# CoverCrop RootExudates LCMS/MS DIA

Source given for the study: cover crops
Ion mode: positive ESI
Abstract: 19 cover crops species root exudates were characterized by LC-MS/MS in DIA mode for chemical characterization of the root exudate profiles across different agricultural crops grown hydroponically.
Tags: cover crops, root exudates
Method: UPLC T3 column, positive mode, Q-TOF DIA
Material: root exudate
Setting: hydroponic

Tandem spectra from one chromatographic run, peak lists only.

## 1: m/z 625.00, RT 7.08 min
["149.0235","48"; "206.0462","38"; "207.0655","70"; "240.2330","999"; "241.2363","126"; "265.1076","87"; "339.1566","82"; "365.2771","29"; "423.2885","59"; "445.2701","103"; "446.2722","23"; "461.2377","24"; "511.1577","92"; "512.1616","23"]

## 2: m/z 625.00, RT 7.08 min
["149.0236","58"; "206.0464","29"; "207.0658","85"; "240.2332","999"; "241.2359","162"; "265.1075","125"; "339.1568","118"; "365.2775","39"; "423.2890","45"; "445.2698","81"; "511.1577","149"; "512.1611","36"; "529.2618","42"; "541.1682","42"]

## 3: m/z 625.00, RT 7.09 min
["149.0236","113"; "207.0654","159"; "240.2329","999"; "241.2361","165"; "265.1076","253"; "339.1569","206"; "365.2772","61"; "425.1620","43"; "445.2693","84"; "509.1427","64"; "511.1575","302"; "512.1613","74"; "529.2621","127"; "541.1685","110"]

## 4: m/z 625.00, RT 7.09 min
["91.0546","103"; "149.0238","209"; "207.0658","264"; "240.2330","999"; "241.2357","158"; "265.1075","406"; "339.1568","288"; "425.1590","125"; "509.1428","159"; "511.1575","516"; "512.1617","127"; "529.2620","292"; "530.2658","75"; "541.1683","222"]

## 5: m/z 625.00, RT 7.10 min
["91.0546","364"; "149.0237","426"; "207.0657","527"; "240.2327","999"; "265.1078","729"; "309.1314","286"; "317.1834","253"; "339.1567","416"; "425.1584","453"; "509.1422","412"; "511.1576","785"; "512.1616","197"; "529.2620","593"; "541.1682","353"]

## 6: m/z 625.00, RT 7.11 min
["91.0546","827"; "149.0238","619"; "207.0661","651"; "240.2327","584"; "265.1075","804"; "309.1315","823"; "317.1835","548"; "339.1561","542"; "425.1583","999"; "509.1424","569"; "511.1569","814"; "513.2790","277"; "529.2620","616"; "541.1686","310"]

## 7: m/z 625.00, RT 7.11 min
["91.0545","703"; "149.0236","456"; "207.0658","479"; "240.2323","160"; "265.1071","477"; "279.0937","159"; "309.1311","999"; "317.1833","410"; "339.1562","588"; "425.1574","678"; "509.1418","311"; "511.1572","443"; "513.2791","281"; "529.2612","265"]

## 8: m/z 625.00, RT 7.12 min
["91.0546","565"; "149.0235","390"; "207.0660","399"; "265.1075","427"; "309.1316","999"; "310.1354","144"; "311.1465","203"; "317.1837","238"; "339.1570","718"; "425.1578","397"; "451.0998","169"; "509.1426","161"; "511.1574","402"; "513.2809","260"]

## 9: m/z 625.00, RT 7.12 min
["91.0545","398"; "115.0546","123"; "149.0237","380"; "207.0655","374"; "265.1073","404"; "309.1313","999"; "310.1349","141"; "311.1464","486"; "339.1567","747"; "340.1607","153"; "425.1585","207"; "451.1002","180"; "511.1577","454"; "513.2809","240"]

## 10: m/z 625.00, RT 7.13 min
["91.0544","266"; "149.0236","374"; "207.0658","363"; "265.1076","408"; "309.1313","827"; "310.1352","122"; "311.1465","999"; "312.1508","151"; "339.1564","613"; "340.1606","126"; "451.0993","191"; "511.1571","480"; "513.2806","171"; "529.2607","199"]

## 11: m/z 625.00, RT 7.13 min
["91.0545","124"; "149.0237","210"; "207.0658","203"; "265.1075","225"; "309.1312","351"; "311.1470","999"; "312.1505","153"; "339.1567","256"; "425.1586","82"; "451.0996","103"; "511.1580","276"; "512.1614","65"; "513.2809","65"; "529.2617","191"]

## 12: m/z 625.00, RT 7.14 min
["91.0544","73"; "137.0960","45"; "149.0237","150"; "207.0656","151"; "265.1076","158"; "309.1315","165"; "311.1473","999"; "312.1506","176"; "339.1564","107"; "425.1582","84"; "451.1002","61"; "511.1574","175"; "529.2623","172"; "541.1682","45"]

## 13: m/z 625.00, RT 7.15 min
["91.0548","59"; "109.1016","48"; "137.0965","52"; "149.0236","116"; "207.0659","115"; "265.1080","125"; "309.1309","83"; "311.1475","999"; "312.1504","177"; "339.1564","53"; "425.1577","102"; "511.1580","107"; "529.2621","149"; "573.2880","54"]

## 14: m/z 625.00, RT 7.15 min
["91.0546","48"; "109.1013","44"; "137.0965","54"; "149.0239","103"; "207.0657","103"; "265.1075","101"; "309.1317","46"; "311.1476","999"; "311.3256","43"; "312.1508","185"; "425.1579","113"; "511.1581","83"; "529.2624","106"; "573.2882","96"]

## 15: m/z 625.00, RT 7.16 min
["91.0544","47"; "109.1010","49"; "137.0959","52"; "149.0234","95"; "207.0657","94"; "265.1072","95"; "296.3316","56"; "311.1470","999"; "312.1504","175"; "425.1572","121"; "511.1574","80"; "529.2613","76"; "569.1996","48"; "573.2879","144"]

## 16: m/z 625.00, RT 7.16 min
["149.0239","112"; "207.0659","114"; "265.1080","115"; "271.1881","80"; "296.3319","135"; "311.1472","999"; "312.1501","151"; "339.1571","77"; "425.1577","125"; "511.1584","90"; "529.2621","71"; "569.2000","68"; "573.2882","190"; "574.2922","53"]

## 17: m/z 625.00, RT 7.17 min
["149.0237","123"; "207.0657","128"; "265.1072","134"; "271.1882","120"; "279.0943","56"; "296.3313","207"; "311.1471","999"; "312.1509","150"; "339.1568","113"; "425.1577","124"; "511.1572","108"; "529.2620","101"; "569.1998","82"; "573.2874","191"]

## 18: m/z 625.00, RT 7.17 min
["109.1014","54"; "137.0964","52"; "149.0237","96"; "207.0655","113"; "265.1077","115"; "271.1887","137"; "296.3316","193"; "311.1473","999"; "312.1506","153"; "339.1574","112"; "425.1581","94"; "511.1581","92"; "529.2624","118"; "573.2880","126"]

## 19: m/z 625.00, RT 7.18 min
["109.1015","53"; "149.0237","72"; "207.0658","91"; "214.2532","101"; "265.1080","84"; "271.1882","102"; "296.3312","127"; "311.1469","999"; "312.1507","173"; "339.1566","84"; "425.1580","66"; "511.1573","63"; "529.2615","99"; "573.2876","92"]

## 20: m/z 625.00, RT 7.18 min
["109.1015","53"; "149.0238","64"; "207.0654","79"; "214.2536","276"; "265.1071","65"; "271.1888","97"; "296.3317","79"; "311.1473","999"; "312.1508","188"; "337.1391","57"; "339.1568","63"; "353.1575","68"; "529.2623","70"; "573.2879","113"]

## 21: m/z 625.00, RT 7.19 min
["109.1012","51"; "149.0235","63"; "207.0657","73"; "214.2533","486"; "215.2564","75"; "265.1075","51"; "271.1883","82"; "296.3316","48"; "311.1474","999"; "312.1504","186"; "337.1392","60"; "353.1577","73"; "529.2618","49"; "573.2885","154"]

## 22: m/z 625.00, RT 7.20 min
["137.0964","47"; "149.0241","75"; "207.0658","80"; "214.2535","643"; "215.2568","105"; "265.1076","47"; "271.1884","89"; "311.1474","999"; "312.1505","175"; "337.1387","53"; "353.1573","71"; "425.1576","51"; "573.2879","195"; "574.2909","54"]

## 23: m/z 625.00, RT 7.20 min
["109.1012","49"; "149.0234","94"; "207.0657","87"; "214.2534","709"; "215.2565","115"; "265.1073","55"; "271.1887","95"; "311.1471","999"; "312.1503","161"; "353.1573","65"; "425.1576","68"; "473.1446","69"; "573.2881","213"; "574.2915","56"]

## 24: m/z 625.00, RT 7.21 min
["149.0236","135"; "207.0656","119"; "214.2535","710"; "215.2564","108"; "265.1072","73"; "271.1880","117"; "311.1468","999"; "312.1503","147"; "353.1576","57"; "425.1578","97"; "473.1441","126"; "485.3004","106"; "511.1574","89"; "573.2877","201"]

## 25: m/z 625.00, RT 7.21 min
["149.0237","233"; "207.0654","204"; "214.2532","696"; "265.1071","128"; "271.1881","140"; "311.1469","999"; "312.1507","144"; "425.1578","152"; "473.1442","220"; "485.2996","252"; "511.1571","265"; "543.3430","128"; "573.2875","200"; "617.3130","154"]

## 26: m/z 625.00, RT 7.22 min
["149.0235","525"; "207.0656","473"; "214.2534","825"; "265.1072","312"; "311.1466","999"; "425.1578","216"; "473.1447","409"; "485.3003","534"; "511.1580","897"; "512.1613","222"; "513.2669","335"; "543.3427","258"; "573.2875","285"; "617.3140","490"]

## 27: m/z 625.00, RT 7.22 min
["149.0234","478"; "207.0652","450"; "214.2534","395"; "265.1075","316"; "301.1888","387"; "309.1319","216"; "311.1467","441"; "473.1439","223"; "485.3004","338"; "511.1572","999"; "512.1599","244"; "513.2671","406"; "573.2866","339"; "617.3134","464"]

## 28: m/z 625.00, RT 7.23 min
["149.0234","451"; "207.0656","489"; "214.2535","242"; "265.1076","339"; "299.1832","339"; "301.1888","756"; "309.1317","234"; "311.1460","300"; "511.1573","999"; "512.1612","238"; "513.2667","403"; "531.2589","206"; "573.2882","673"; "617.3138","503"]

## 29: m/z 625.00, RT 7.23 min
["149.0238","389"; "201.0470","208"; "207.0657","410"; "265.1079","288"; "299.1832","738"; "301.1891","999"; "309.1320","191"; "311.1468","354"; "511.1573","695"; "513.2669","265"; "531.2591","190"; "573.2881","965"; "574.2922","249"; "617.3149","451"]

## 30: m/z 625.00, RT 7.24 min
["149.0236","286"; "207.0657","336"; "228.2687","189"; "265.1085","236"; "279.0940","164"; "299.1834","999"; "301.1888","866"; "302.1921","162"; "311.1469","463"; "511.1580","319"; "573.2877","972"; "574.2914","257"; "617.3138","514"; "618.3190","163"]
